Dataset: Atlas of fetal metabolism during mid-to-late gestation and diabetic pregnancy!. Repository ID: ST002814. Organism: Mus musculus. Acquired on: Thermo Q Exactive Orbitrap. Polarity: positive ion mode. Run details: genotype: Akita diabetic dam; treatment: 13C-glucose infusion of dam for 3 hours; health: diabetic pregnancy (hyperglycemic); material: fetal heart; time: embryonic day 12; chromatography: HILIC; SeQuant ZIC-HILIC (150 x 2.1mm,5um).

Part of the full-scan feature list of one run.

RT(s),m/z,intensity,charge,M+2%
574,359.139,1.4e4,-,-
574,310.169,1.2e4,-,-
574,338.015,1.2e4,-,-
574,113.108,8.9e3,-,-
574,189.135,7.2e3,-,-
577,291.130,1.7e5,1,9
577,590.110,8.5e4,1,-
577,587.099,8.1e4,1,-
577,589.045,6.0e4,1,22
577,226.056,4.8e4,-,-
577,589.106,3.1e4,-,-
577,333.060,2.9e4,-,-
577,665.040,2.8e4,1,-
577,502.987,2.4e4,-,-
577,254.033,1.8e4,-,-
577,316.033,1.7e4,-,-
577,296.012,1.7e4,-,-
577,300.192,1.7e4,-,-
577,595.065,1.6e4,-,-
577,592.055,1.3e4,-,-
577,252.994,9.4e3,-,-
577,354.285,7.1e3,-,-
581,422.036,2.2e5,1,-
581,405.010,1.9e5,1,7
581,273.148,8.8e4,-,-
581,117.103,6.7e4,-,-
581,428.080,2.7e4,-,-
581,426.992,2.0e4,-,-
581,318.177,1.9e4,-,-
581,741.904,1.8e4,-,-
581,258.157,1.0e4,-,-
581,416.113,9.4e3,-,-
581,139.050,8.1e3,-,-
581,97.028,6.9e3,-,-
584,529.986,1.9e5,1,-
584,525.030,1.3e5,1,-
584,627.949,9.1e4,1,16
584,212.106,6.5e4,-,-
584,605.980,4.7e4,-,-
584,725.927,4.6e4,1,-
584,643.928,2.7e4,-,-
584,513.021,2.5e4,-,-
584,719.092,2.4e4,-,-
584,647.937,1.9e4,-,-
584,747.910,1.9e4,-,-
584,649.023,1.7e4,-,-
584,244.118,1.2e4,-,-
584,214.971,1.1e4,-,-
584,333.169,1.1e4,-,-
584,201.160,9.1e3,-,-
584,384.221,8.5e3,-,-
584,290.073,8.5e3,-,-
584,135.081,6.2e3,-,-
587,364.066,2.1e5,1,6
587,212.091,1.8e5,-,-
587,529.971,1.5e5,1,22
587,100.113,1.3e5,1,-
587,319.114,8.9e4,-,-
587,427.096,5.3e4,-,-
587,586.977,5.0e4,-,-
587,538.084,4.6e4,-,-
587,547.000,4.5e4,1,-
587,242.642,4.5e4,-,-
587,551.952,4.0e4,1,-
587,348.071,2.8e4,-,-
587,567.970,2.2e4,-,-
587,649.932,2.1e4,-,-
587,386.047,2.0e4,-,-
587,545.958,1.9e4,-,-
587,567.932,1.7e4,-,-
587,152.057,1.5e4,-,-
587,665.909,1.0e4,-,-
590,178.054,1.3e5,-,-
590,134.045,1.1e5,-,-
590,212.128,7.4e4,-,-
590,179.058,5.4e4,-,-
590,199.033,4.1e4,-,-
590,212.075,3.5e4,-,-
590,222.109,3.3e4,-,-
590,135.048,3.2e4,-,-
590,183.040,3.1e4,-,-
590,134.118,3.0e4,-,-
590,280.114,1.9e4,-,-
590,321.059,1.9e4,-,-
590,180.061,1.8e4,-,-
590,221.150,1.8e4,-,-
590,136.052,1.7e4,-,-
590,223.112,1.6e4,-,-
590,333.087,1.3e4,-,-
590,278.212,1.3e4,-,-
590,139.123,1.2e4,-,-
590,246.986,8.5e3,-,-
590,129.066,6.7e3,-,-
594,243.027,2.5e5,1,11
594,284.084,1.9e5,-,-
594,281.074,1.3e5,1,22
594,257.154,1.3e5,-,-
594,744.084,1.1e5,1,-
594,521.067,1.0e5,1,-
594,267.057,9.8e4,-,-
594,264.047,7.4e4,1,20
594,768.034,7.2e4,1,-
594,207.006,5.5e4,-,-
594,231.036,5.4e4,-,-
594,249.047,4.3e4,-,-
594,228.026,4.3e4,-,-
594,527.087,4.0e4,-,-
594,127.039,4.0e4,-,-
594,472.126,3.9e4,-,-
594,790.013,3.9e4,-,-
594,524.077,3.1e4,1,-
594,246.037,2.9e4,-,-
594,98.985,2.3e4,-,-
594,247.094,1.7e4,-,-
594,200.036,1.6e4,-,-
594,774.053,1.5e4,-,-
594,887.980,1.4e4,-,-
594,710.222,1.3e4,-,-
594,260.053,1.3e4,-,-
594,621.320,1.0e4,-,-
594,215.103,9.4e3,-,-
594,115.123,7.7e3,-,-
594,262.238,7.6e3,-,-
594,394.191,7.1e3,-,-
594,140.021,7.0e3,-,-
597,243.074,1.3e5,1,-
597,289.039,7.2e4,-,-
597,375.115,6.9e4,-,-
597,543.050,5.0e4,1,-
597,286.029,4.7e4,1,21
597,298.993,3.7e4,-,-
597,211.036,3.3e4,-,-
597,364.101,3.0e4,-,-
597,402.978,2.8e4,-,-
597,284.197,2.8e4,-,-
597,494.107,2.8e4,-,-
597,212.118,2.4e4,-,-
597,549.070,2.1e4,-,-
597,340.010,2.0e4,-,-
597,339.015,1.9e4,-,-
597,621.446,1.8e4,-,-
597,360.996,1.8e4,-,-
597,324.033,1.2e4,-,-
597,145.097,1.0e4,-,-
597,198.124,8.8e3,-,-
601,304.162,1.9e5,1,-
601,276.156,1.5e5,1,-
601,147.113,1.1e5,-,-
601,350.156,8.0e4,-,-
601,408.162,5.8e4,-,-
601,290.146,5.3e4,-,-
601,277.103,5.0e4,-,-
601,204.148,3.3e4,-,-
601,351.069,2.6e4,-,-
601,301.153,2.2e4,-,-
601,203.184,2.1e4,-,-
601,203.141,1.7e4,-,-
601,203.143,1.6e4,-,-
601,203.119,1.6e4,-,-
601,203.161,1.5e4,-,-
604,327.080,1.1e5,1,-
604,343.054,3.2e4,-,-
604,265.056,2.1e4,-,-
604,328.995,1.9e4,-,-
604,210.040,1.8e4,-,-
604,173.129,1.3e4,-,-
604,709.793,1.1e4,-,-
604,373.051,1.0e4,-,-
607,404.026,3.5e4,-,-
607,262.139,2.3e4,-,-
607,201.973,1.7e4,-,-
607,236.995,8.0e3,-,-
611,291.083,1.6e5,1,-
611,142.948,1.4e5,-,-
611,192.051,7.2e4,-,-
611,290.099,6.6e4,-,-
611,203.007,5.6e4,-,-
611,218.985,5.6e4,-,-
611,217.950,4.0e4,-,-
611,164.930,3.5e4,-,-
611,220.926,2.5e4,-,-
611,308.109,2.4e4,-,-
611,329.038,2.1e4,-,-
611,336.140,2.1e4,-,-
611,262.907,2.1e4,-,-
611,158.922,1.9e4,-,-
611,128.954,1.9e4,-,-
611,394.146,1.7e4,-,-
611,122.007,1.6e4,-,-
611,243.000,1.4e4,-,-
611,297.917,1.4e4,-,-
611,300.892,1.4e4,-,-
611,223.955,1.2e4,-,-
611,239.933,1.1e4,-,-
611,354.036,1.1e4,-,-
611,177.958,9.8e3,-,-
611,144.928,9.4e3,-,-
611,205.005,9.4e3,-,-
611,297.962,9.1e3,-,-
611,183.975,8.8e3,-,-
